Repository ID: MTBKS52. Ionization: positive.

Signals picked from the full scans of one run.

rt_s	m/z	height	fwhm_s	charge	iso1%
328	491.129	1.8e1	3	-	-
328	283.160	1.0e1	3	-	-
329	127.963	6.1e0	3	-	-
329	799.192	5.1e0	8	-	-
329	258.892	1.3e1	7	-	-
329	156.968	9.1e0	4	-	-
330	145.935	1.2e1	5	-	-
330	655.234	5.1e0	5	-	-
331	833.236	2.9e1	4	-	-
331	759.209	2.1e1	4	-	-
331	491.123	1.5e1	5	-	-
331	117.944	1.5e1	4	-	-
331	609.259	9.7e0	5	-	-
332	112.961	1.1e1	6	-	-
332	177.056	7.1e0	6	-	-
333	158.001	1.9e1	10	-	-
333	154.998	1.7e1	6	-	-
333	451.219	1.4e1	3	-	-
333	875.253	7.1e0	5	-	-
334	159.964	1.7e1	4	-	-
334	110.019	1.7e1	3	-	-
334	158.005	1.9e1	8	-	-
335	433.239	1.9e1	4	-	-
335	171.999	1.8e1	4	-	-
336	139.990	1.1e1	4	-	-
337	126.962	6.1e0	5	-	-
337	100.009	5.1e0	4	-	-
338	142.980	7.7e0	4	-	-
338	520.266	6.1e0	4	-	-
339	437.164	7.1e0	4	-	-
339	997.347	5.1e0	4	-	-
339	140.963	8.1e0	3	-	-
340	117.944	1.2e1	3	-	-
341	141.958	3.6e1	5	-	-
341	102.032	6.1e0	5	-	-
341	140.997	6.1e0	6	-	-
342	515.257	2.2e1	3	-	-
342	208.942	4.1e0	6	-	-
342	102.096	3.0e0	5	-	-
342	159.960	1.5e1	5	-	-
342	692.253	1.2e1	3	-	-
343	671.181	7.2e0	3	-	-
343	112.018	2.5e1	10	-	-
345	182.961	1.2e1	4	-	-
345	100.509	1.4e1	7	-	-
345	111.521	9.1e0	18	-	-
346	114.972	1.1e1	5	-	-
346	151.960	3.0e0	3	-	-
347	145.932	1.4e1	10	-	-
347	149.947	6.7e0	7	-	-
348	159.966	1.4e1	5	-	-
348	113.018	5.4e0	7	-	-
349	115.966	1.5e1	13	-	-
349	130.009	8.1e0	4	-	-
350	110.021	1.7e1	3	-	-
350	219.106	1.6e1	3	-	-
351	100.010	5.1e0	6	-	-
352	184.975	1.0e1	4	-	-
352	116.980	3.0e0	4	-	-
353	140.958	6.1e0	5	-	-
354	121.033	1.9e1	3	-	-
355	139.989	1.1e1	3	-	-
356	358.146	2.8e1	3	-	-
356	1461.450	2.6e1	6	-	-
356	111.981	2.2e1	6	-	-
356	114.971	1.1e1	5	-	-
356	659.187	1.1e1	3	-	-
358	102.012	5.8e0	3	-	-
358	745.219	1.7e1	4	-	-
359	211.133	1.9e1	5	-	-
360	241.886	9.1e0	4	-	-
361	141.000	5.7e0	3	-	-
361	126.957	4.1e0	3	-	-
361	155.989	4.1e0	6	-	-
361	115.965	1.7e1	12	-	-
362	631.169	1.8e1	6	-	-
362	700.207	3.7e1	5	-	-
362	158.001	2.1e1	6	-	-
362	130.010	1.1e1	6	-	-
363	775.213	3.9e1	4	-	-
363	112.017	3.3e1	40	-	-
363	469.109	1.8e1	4	-	-
363	117.966	6.1e0	3	-	-
363	653.169	3.0e0	4	-	-
364	187.963	7.1e0	4	-	-
364	199.995	7.1e0	5	-	-
364	241.882	1.5e1	2	-	-
364	258.889	1.2e1	5	-	-
364	143.964	1.0e1	4	-	-
364	102.013	8.5e0	5	-	-
365	149.953	8.1e0	8	-	-
365	159.964	1.5e1	7	-	-
365	112.515	5.1e0	6	-	-
366	110.019	2.5e1	16	-	-
366	111.985	1.9e1	9	-	-
366	154.990	1.8e1	9	-	-
367	158.006	1.5e1	3	-	-
368	113.019	8.9e0	4	-	-
369	169.982	2.0e1	3	-	-
369	102.017	6.9e0	5	-	-
